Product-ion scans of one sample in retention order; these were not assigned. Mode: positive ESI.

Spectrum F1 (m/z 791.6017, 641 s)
# MZ|RelativeIntensity
791.5982|1.00
187.0365|0.15
788.6030|0.11
216.9247|0.05
713.4454|0.05
789.6158|0.03
355.0674|0.03
537.3472|0.03
226.9520|0.03
218.9234|0.03
239.0751|0.02

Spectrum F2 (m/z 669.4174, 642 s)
# MZ|RelativeIntensity
669.4175|1.00
216.9244|0.03
158.9637|0.01
80.9512|0.01

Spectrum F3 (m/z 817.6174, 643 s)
# MZ|RelativeIntensity
817.6155|1.00
537.3345|0.03
216.9252|0.03
760.5499|0.02

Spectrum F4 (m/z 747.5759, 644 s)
# MZ|RelativeIntensity
747.5770|1.00
216.9227|0.03
493.3179|0.02
329.2486|0.02
745.4987|0.02
403.2551|0.02
669.4293|0.01
494.3178|0.01
744.8406|0.01

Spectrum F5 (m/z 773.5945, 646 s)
# MZ|RelativeIntensity
773.5914|1.00
226.9533|0.03
216.9235|0.02
493.3173|0.02
184.8866|0.01

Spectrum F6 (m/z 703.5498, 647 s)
# MZ|RelativeIntensity
703.5479|1.00
701.5120|0.18
419.2558|0.06
449.2882|0.05
355.0717|0.02
450.2868|0.02
420.2628|0.01
80.9502|0.01

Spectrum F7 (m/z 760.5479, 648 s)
# MZ|RelativeIntensity
757.4711|1.00
701.5117|0.69
760.5449|0.64
758.4759|0.44
702.5110|0.30
703.5168|0.09
419.2478|0.08
704.5121|0.05
757.5544|0.04
625.3937|0.04
679.5329|0.04
226.9552|0.03
218.9191|0.03
90.9798|0.03

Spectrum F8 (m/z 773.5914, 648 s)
# MZ|RelativeIntensity
773.5915|1.00
702.5147|0.31
703.5178|0.07
735.4501|0.07
216.9268|0.05
701.5027|0.05
226.9520|0.05
713.4294|0.04

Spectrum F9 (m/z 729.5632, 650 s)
# MZ|RelativeIntensity
729.5655|1.00
685.4351|0.21
686.4389|0.10
449.2896|0.06
687.4446|0.03
675.4919|0.03
669.4125|0.03
218.9230|0.01
216.9266|0.01
450.2906|0.01

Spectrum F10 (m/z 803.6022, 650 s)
# MZ|RelativeIntensity
803.6009|1.00
801.4959|0.39
216.9246|0.03
801.5868|0.03
675.4890|0.03
676.5016|0.03
226.9509|0.02

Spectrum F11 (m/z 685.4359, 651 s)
# MZ|RelativeIntensity
685.4351|1.00
685.5364|0.02

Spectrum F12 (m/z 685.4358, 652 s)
# MZ|RelativeIntensity
685.4358|1.00
685.5374|0.03

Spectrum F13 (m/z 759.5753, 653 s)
# MZ|RelativeIntensity
759.5739|1.00
757.4705|0.62
101.0714|0.35
701.5152|0.13
702.5116|0.07
102.0737|0.04
226.9524|0.04
419.2532|0.03
158.9628|0.03

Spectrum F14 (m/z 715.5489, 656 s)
# MZ|RelativeIntensity
715.5502|1.00
713.4442|0.56
713.3546|0.01
226.9527|0.01

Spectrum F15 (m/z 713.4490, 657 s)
# MZ|RelativeIntensity
713.4466|1.00
216.9229|0.02
311.2961|0.02

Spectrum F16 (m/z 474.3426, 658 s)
# MZ|RelativeIntensity
474.3395|1.00
208.0424|0.14
209.0502|0.09
472.3315|0.08
471.3302|0.07
90.9774|0.04

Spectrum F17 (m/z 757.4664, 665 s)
# MZ|RelativeIntensity
757.4714|1.00
687.5391|0.15
216.9259|0.07
688.5339|0.03

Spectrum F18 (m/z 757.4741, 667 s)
# MZ|RelativeIntensity
757.4725|1.00
687.5297|0.14
688.5397|0.06
226.9466|0.04

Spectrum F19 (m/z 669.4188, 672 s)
# MZ|RelativeIntensity
669.4204|1.00
667.5443|0.02
226.9517|0.02
216.9230|0.01

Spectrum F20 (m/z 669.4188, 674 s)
# MZ|RelativeIntensity
669.4193|1.00
226.9529|0.02
216.9235|0.02
158.9646|0.02
667.4139|0.01
90.9821|0.01
287.1996|0.01

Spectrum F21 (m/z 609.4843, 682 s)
# MZ|RelativeIntensity
327.2275|1.00
609.4834|0.38
328.2322|0.20
329.2334|0.03

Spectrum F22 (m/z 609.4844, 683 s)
# MZ|RelativeIntensity
327.2279|1.00
609.4824|0.33
328.2304|0.19

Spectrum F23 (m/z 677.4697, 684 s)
# MZ|RelativeIntensity
609.4828|1.00
327.2277|0.95
610.4858|0.37
328.2307|0.23
611.4853|0.08
226.9528|0.04

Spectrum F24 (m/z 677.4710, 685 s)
# MZ|RelativeIntensity
327.2290|1.00
609.4839|0.87
610.4914|0.43
328.2305|0.41
611.4880|0.07
226.9523|0.06
345.2334|0.04

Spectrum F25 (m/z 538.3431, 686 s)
# MZ|RelativeIntensity
282.2792|1.00
538.3416|0.74
299.3066|0.23
281.2953|0.19
283.2825|0.18
284.2826|0.04
300.3103|0.03

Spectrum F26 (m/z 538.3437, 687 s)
# MZ|RelativeIntensity
282.2804|1.00
538.3425|0.92
283.2823|0.24
299.3064|0.21
281.2944|0.15
300.3062|0.04
499.2795|0.03
284.2876|0.03
310.3084|0.03

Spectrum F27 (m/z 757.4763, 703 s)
# MZ|RelativeIntensity
757.4694|1.00
226.9571|0.06
216.9184|0.04

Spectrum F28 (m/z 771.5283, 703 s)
# MZ|RelativeIntensity
771.5308|1.00
158.9650|0.06
643.5377|0.05
625.3817|0.05

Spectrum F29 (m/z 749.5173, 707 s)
# MZ|RelativeIntensity
749.5196|1.00
669.4280|0.06
625.3870|0.06
670.4238|0.06
537.3381|0.04
715.5134|0.03
226.9475|0.03
133.0859|0.03

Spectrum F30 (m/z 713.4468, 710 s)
# MZ|RelativeIntensity
713.4462|1.00
669.4178|0.02

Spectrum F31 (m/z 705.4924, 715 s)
# MZ|RelativeIntensity
705.4919|1.00
625.3915|0.09
158.9632|0.07

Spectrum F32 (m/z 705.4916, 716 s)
# MZ|RelativeIntensity
705.4913|1.00
625.3891|0.10
301.2106|0.09
216.9245|0.08
267.0032|0.07
669.4120|0.06
133.0893|0.06
221.1356|0.06
226.9523|0.05

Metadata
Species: Homo sapiens
Mass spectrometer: maXis
Preparation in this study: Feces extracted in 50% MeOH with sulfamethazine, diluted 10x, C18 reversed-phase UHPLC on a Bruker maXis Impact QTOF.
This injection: extract: 50% methanol; material: feces; treatment: with buffer; method: C18 RP-UHPLC, Bruker maXis Impact; clinical group: HIV infection with opioid and methamphetamine addiction
Dataset: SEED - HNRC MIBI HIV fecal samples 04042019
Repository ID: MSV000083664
